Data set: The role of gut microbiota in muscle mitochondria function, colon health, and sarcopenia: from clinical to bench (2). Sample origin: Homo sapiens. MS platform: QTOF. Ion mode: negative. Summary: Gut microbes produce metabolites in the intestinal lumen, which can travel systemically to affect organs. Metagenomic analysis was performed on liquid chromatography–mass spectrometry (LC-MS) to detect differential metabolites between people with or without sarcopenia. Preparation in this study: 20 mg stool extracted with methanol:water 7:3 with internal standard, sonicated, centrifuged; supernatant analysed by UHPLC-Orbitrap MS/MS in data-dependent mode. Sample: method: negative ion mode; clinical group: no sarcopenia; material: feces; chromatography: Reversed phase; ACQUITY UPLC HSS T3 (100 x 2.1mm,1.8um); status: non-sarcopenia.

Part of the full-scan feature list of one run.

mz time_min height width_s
236.986 1.82 3.9e2 7
531.082 1.82 2.5e2 4
203.886 1.83 5.0e2 15
267.008 1.84 1.1e3 11
509.098 1.84 5.2e2 10
145.862 1.84 3.8e2 18
97.960 1.84 3.0e2 12
139.873 1.84 2.8e2 6
115.041 1.84 5.2e2 26
209.948 1.84 3.3e2 7
149.918 1.84 2.8e2 3
337.139 1.85 1.1e3 4
175.061 1.85 6.6e2 9
187.057 1.86 3.8e2 4
180.831 1.86 3.3e2 14
187.108 1.87 1.1e3 6
365.946 1.87 6.7e2 3
403.921 1.87 6.0e2 3
321.109 1.87 4.1e2 7
117.056 1.88 6.9e2 6
367.944 1.88 5.5e2 3
223.846 1.88 5.4e2 20
401.924 1.88 5.4e2 3
304.079 1.88 5.0e2 4
301.104 1.88 4.3e2 3
231.135 1.89 9.0e2 5
259.129 1.89 7.8e2 5
108.046 1.89 7.7e2 5
245.895 1.89 2.9e2 3
152.036 1.89 1.0e3 4
157.863 1.89 3.2e2 4
201.124 1.90 7.2e2 5
187.059 1.90 4.4e2 9
240.051 1.91 5.7e2 7
161.081 1.91 4.0e2 3
178.834 1.92 1.0e3 102
85.066 1.92 6.9e2 5
227.056 1.92 3.8e2 6
176.837 1.93 1.3e3 107
195.028 1.93 1.2e3 4
111.046 1.93 1.2e3 4
333.886 1.93 1.2e3 4
299.907 1.93 9.6e2 4
273.987 1.93 5.5e2 4
337.882 1.93 3.9e2 3
323.924 1.93 3.3e2 3
335.883 1.94 1.1e3 4
155.035 1.94 8.5e2 4
292.995 1.94 5.7e2 4
288.155 1.94 5.2e2 3
308.961 1.94 4.5e2 3
227.973 1.94 4.4e2 4
158.847 1.94 4.1e2 24
124.891 1.94 3.3e2 11
222.830 1.95 7.4e2 96
178.087 1.95 2.8e2 2
283.039 1.96 5.2e2 6
236.056 1.97 6.2e2 8
190.051 1.97 3.7e2 8
209.949 1.97 2.9e2 3
229.082 1.98 1.2e3 4
201.835 1.98 4.1e2 17
245.894 1.98 3.3e2 5
184.884 1.99 3.1e2 4
119.037 1.99 2.8e2 4
144.045 2.00 6.0e2 5
229.155 2.01 1.0e3 4
389.155 2.01 5.5e2 5
244.130 2.01 3.1e2 2
232.028 2.01 3.1e2 4
216.012 2.02 7.3e2 3
250.984 2.02 6.0e2 5
259.082 2.02 5.1e2 5
570.133 2.03 5.4e2 2
253.072 2.03 3.4e2 7
125.874 2.04 1.2e3 70
295.870 2.04 6.9e2 5
158.082 2.04 5.9e2 3
231.977 2.04 5.6e2 3
222.077 2.04 3.5e2 4
220.930 2.04 3.1e2 2
380.941 2.04 8.7e2 3
271.014 2.04 4.8e2 2
393.892 2.04 3.2e2 2
238.072 2.04 3.1e2 5
146.083 2.05 1.2e3 3
342.967 2.05 1.1e3 3
306.991 2.05 9.6e2 3
281.099 2.05 9.0e2 3
378.944 2.05 8.3e2 3
88.041 2.05 7.8e2 2
259.129 2.05 7.2e2 5
344.965 2.05 5.9e2 3
316.075 2.05 5.1e2 2
303.080 2.05 4.2e2 2
254.080 2.06 4.0e2 2
215.092 2.08 5.7e2 4
290.123 2.09 4.2e2 4
193.816 2.09 3.4e2 9
245.895 2.09 2.6e2 4
364.151 2.11 6.8e2 5
223.846 2.11 5.9e2 20
135.013 2.11 4.0e2 12
170.885 2.13 5.4e2 150
197.903 2.13 3.6e2 22
135.046 2.14 9.2e2 6
294.043 2.14 8.6e2 6
271.129 2.14 5.7e2 3
239.056 2.14 4.6e2 4
271.082 2.14 4.0e2 3
203.056 2.14 7.6e2 6
208.931 2.14 2.5e2 4
117.056 2.15 5.9e2 6
269.067 2.15 5.5e2 5
554.139 2.15 5.3e2 3
227.904 2.16 3.1e2 2
189.077 2.17 9.5e2 5
168.887 2.17 8.6e2 99
291.988 2.17 5.0e2 93
145.862 2.17 4.4e2 52
179.841 2.18 6.9e2 33
211.083 2.18 6.4e2 3
221.093 2.18 3.9e2 3
210.901 2.19 3.9e2 29
122.894 2.19 1.0e3 96
551.208 2.21 6.2e2 2
184.884 2.21 4.1e2 21
264.033 2.21 3.6e2 5
193.815 2.21 3.3e2 27
522.160 2.22 8.1e2 3
345.109 2.22 5.2e2 5
213.076 2.22 3.7e2 4
231.087 2.22 3.6e2 9
411.129 2.23 9.6e2 3
253.119 2.23 5.8e2 3
189.041 2.23 4.5e2 3
124.891 2.23 4.4e2 23
514.892 2.23 3.0e2 6
220.847 2.23 2.6e2 8
186.023 2.24 1.2e3 5
187.061 2.24 6.1e2 6
157.014 2.24 2.9e2 2
233.102 2.25 6.0e2 2
223.061 2.25 3.5e2 6
365.097 2.25 3.2e2 2
229.071 2.25 3.0e2 5
393.118 2.26 7.6e2 4
179.071 2.26 3.7e2 2
209.046 2.27 3.8e2 3
162.056 2.27 3.2e2 2
206.046 2.28 8.7e2 3
203.886 2.28 3.6e2 12
102.028 2.29 7.6e2 3
227.056 2.29 4.9e2 6
227.140 2.29 4.1e2 10
94.030 2.29 3.8e2 9
257.067 2.30 9.1e2 4
158.082 2.30 6.0e2 3
154.014 2.30 3.4e2 3
239.056 2.30 3.2e2 6
285.107 2.30 2.9e2 4
99.009 2.31 3.5e2 3
124.041 2.32 5.7e2 3
226.072 2.32 3.7e2 3
955.967 2.32 2.7e2 5
211.047 2.33 6.7e2 3
149.061 2.33 2.9e2 2
406.134 2.34 4.5e2 3
227.102 2.34 4.4e2 2
180.030 2.34 3.7e2 2
227.904 2.34 3.3e2 3
158.847 2.34 3.5e2 9
198.907 2.34 2.7e2 6
216.124 2.35 7.7e2 2
173.081 2.35 2.7e2 4
137.024 2.36 5.6e2 3
345.109 2.36 5.3e2 3
220.847 2.36 2.9e2 4
234.077 2.37 5.7e2 4
109.030 2.37 5.5e2 3
256.097 2.37 4.7e2 3
117.055 2.37 2.9e2 4
189.858 2.38 5.2e2 79
197.904 2.38 3.3e2 4
291.097 2.39 4.1e2 3
251.095 2.39 4.7e2 2
331.118 2.39 3.4e2 2
269.915 2.40 1.2e3 4
307.889 2.40 8.2e2 3
81.035 2.40 5.5e2 4
395.134 2.40 3.9e2 2
305.892 2.41 9.3e2 3
85.066 2.41 8.5e2 3
271.912 2.41 7.4e2 3
167.033 2.41 6.2e2 3
270.062 2.41 5.8e2 3
291.913 2.41 5.5e2 2
185.083 2.41 3.7e2 3
124.041 2.41 3.6e2 3
393.893 2.41 3.0e2 11
